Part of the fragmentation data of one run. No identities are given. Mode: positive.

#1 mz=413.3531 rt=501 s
151.0739 100
191.1058 40
205.1226 15
161.1317 11
159.1152 10
353.2000 10
177.0929 9
123.0802 8
135.0809 7
109.1024 7
111.1171 7
121.1012 6
95.0825 6
217.1200 5

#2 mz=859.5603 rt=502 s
391.2460 100
463.3012 85
491.3031 76
221.1536 67
355.2563 64
857.5115 63
357.2480 61
247.2050 60
492.2795 60
465.2842 59
345.1283 58
470.3376 58
361.2787 56
514.2707 56

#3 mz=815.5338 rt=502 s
391.2447 100
407.2096 71
365.1979 62
319.2211 45
347.1825 35
219.0223 30
450.2646 26
348.1905 26
347.2261 23
363.1909 22
366.2057 21
419.2761 21
345.1448 19
369.1840 18

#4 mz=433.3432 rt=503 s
255.2109 100
273.2210 72
256.2150 22
161.1321 18
274.2253 14
147.1165 12
173.1322 8
415.3203 7
159.1166 5
357.2797 5
145.1012 4

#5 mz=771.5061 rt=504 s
397.2701 100
398.2743 30
623.4123 9
391.2459 7
429.3662 5
445.3680 5
429.3203 5
393.2550 5
641.4215 5
502.3718 4

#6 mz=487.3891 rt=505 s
250.0716 100
251.0733 21
232.0615 18
164.0347 8
233.0642 5

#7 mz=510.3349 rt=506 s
492.3123 100
236.0919 71
339.2672 45
493.3188 45
177.1260 45
161.1316 37
154.0496 32
494.3259 30
136.0399 24
215.1781 23
201.1642 23
231.1763 23
135.1167 23
147.1179 21

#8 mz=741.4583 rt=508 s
683.4304 100
411.2497 64
367.2201 59
395.1987 47
415.2426 38
684.4279 34
423.2281 29
377.2426 29
685.4395 26
247.2135 24
405.1819 24

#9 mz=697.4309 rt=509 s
361.2715 100
362.2738 15
639.4009 13
359.2549 8

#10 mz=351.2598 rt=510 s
98.9729 100
116.9852 58
307.1961 41
179.1409 40
149.1384 21
134.9985 21
201.0828 20
109.0978 18
285.1306 18
291.2314 15
182.1228 14
189.0457 14
97.0493 13
153.0066 13

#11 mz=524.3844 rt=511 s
184.0731 100
104.1060 16
185.0755 6
124.9986 5

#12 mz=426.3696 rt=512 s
324.3265 100
85.0277 70
144.1012 32
325.3348 27
161.1302 16
86.0307 16
135.1167 16
317.1783 15
265.2565 15
241.1408 14
165.0935 11
95.0854 11
121.0984 10
149.0952 10

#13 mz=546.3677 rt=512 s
487.2800 100
104.1056 29
146.9821 19
488.2846 19
341.3073 17
342.3129 6

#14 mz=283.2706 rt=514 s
107.0848 100
135.1164 85
121.1004 79
93.0687 60
95.0843 53
97.0632 46
149.1326 44
109.0994 39
163.1471 37
111.0798 33
97.1000 30
91.0534 26
81.0689 21
125.0945 19

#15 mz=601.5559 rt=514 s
265.2524 100
247.2419 74
283.2633 64
266.2561 21
149.1320 18
163.1472 17
153.1266 16
135.1161 15
181.1579 15
177.1634 15
248.2455 15
195.1744 14
139.1111 14
167.1429 14

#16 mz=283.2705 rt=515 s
107.0844 100
121.1002 88
135.1160 78
93.0689 62
95.0845 59
109.1005 49
149.1317 48
97.0643 43
97.1001 32
91.0533 29
111.0795 28
139.1110 22
163.1478 18
177.1630 17

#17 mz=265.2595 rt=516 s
107.0850 100
95.0847 95
93.0692 87
121.0998 76
109.0997 50
135.1158 49
149.1341 36
247.2401 33
97.0635 32
91.0528 27
177.1621 23
163.1482 21
81.0686 19
108.0891 14

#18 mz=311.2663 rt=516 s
95.0846 100
109.0986 33
93.0688 32
121.0998 28
81.0671 25
107.0846 21
135.1145 19
96.0896 14
91.0520 11
251.2320 11
79.0530 9
77.0389 7
149.1342 7
123.1191 6

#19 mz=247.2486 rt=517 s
107.0845 100
121.1006 96
93.0698 59
95.0836 54
149.1311 50
135.1155 45
91.0515 33
109.1021 25
105.0705 19
177.1653 15
163.1465 14
122.1025 13
94.0750 12
136.1180 11

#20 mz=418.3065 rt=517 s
136.0387 100
152.0337 47
108.0435 18
154.0504 16
264.1211 11
204.0668 11
232.0974 11
222.0755 11
400.2834 10
236.0933 9
246.1123 9
250.1072 9
137.0430 9
137.0579 8

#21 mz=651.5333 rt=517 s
351.2508 100
352.2542 20
323.2557 12

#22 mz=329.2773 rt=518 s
95.0841 100
109.1000 53
121.1004 29
135.1165 27
107.0837 22
93.0682 17
91.0533 15
81.0684 14
240.2681 11
96.0891 8
123.1167 7
149.1323 5
79.0534 5
97.1003 4

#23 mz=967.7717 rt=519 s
667.4813 100
357.2312 51
668.4847 37
639.4866 32
375.2418 22
640.4901 15
339.2204 11
358.2361 9
669.4909 8

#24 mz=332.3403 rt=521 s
240.2685 100
91.0534 53
241.2740 18
119.0847 9
240.2353 6
92.0558 6

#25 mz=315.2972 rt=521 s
95.0859 100
109.0987 76
121.1006 70
135.1146 46
107.0845 35
123.1190 23
91.0534 21
93.0688 19
261.2547 15
149.1337 14
257.2255 13
108.0891 10
105.0668 9
279.2685 9

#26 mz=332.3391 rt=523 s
240.2697 100
91.0535 39
241.2713 21
119.0834 11
295.1929 8
93.0670 5
313.2094 4

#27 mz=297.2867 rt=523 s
109.1019 100
95.0855 92
121.1008 91
107.0832 88
135.1169 69
93.0683 53
91.0519 38
149.1326 29
81.0686 27
123.1145 22
122.1068 15
133.1028 14
279.2703 13
111.1158 13

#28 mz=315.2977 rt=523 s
95.0843 100
109.1002 67
121.0995 57
107.0849 37
135.1147 34
93.0692 25
81.0695 20
123.1153 19
149.1310 14
96.0859 10
91.0527 10
110.1040 7
108.0867 6
261.2589 6

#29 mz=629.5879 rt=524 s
261.2586 100
95.0848 54
135.1158 52
121.1000 51
109.0999 50
297.2774 41
149.1322 37
123.1159 31
279.2686 30
262.2599 20
137.1312 13
111.1158 13
163.1476 13
107.0851 12

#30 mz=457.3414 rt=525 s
455.3344 100
321.2759 63
165.0898 31
115.0354 28
149.0977 15
140.0686 14
322.2820 11
455.2773 11
143.0857 10
177.1214 10
363.2850 9
135.1190 9
199.0692 9
371.1952 8

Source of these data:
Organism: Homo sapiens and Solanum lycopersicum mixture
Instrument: maXis
Serum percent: 0
Material: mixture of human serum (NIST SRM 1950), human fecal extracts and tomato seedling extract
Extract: 70/30 methanol/water, SPE Oasis HLB
Project: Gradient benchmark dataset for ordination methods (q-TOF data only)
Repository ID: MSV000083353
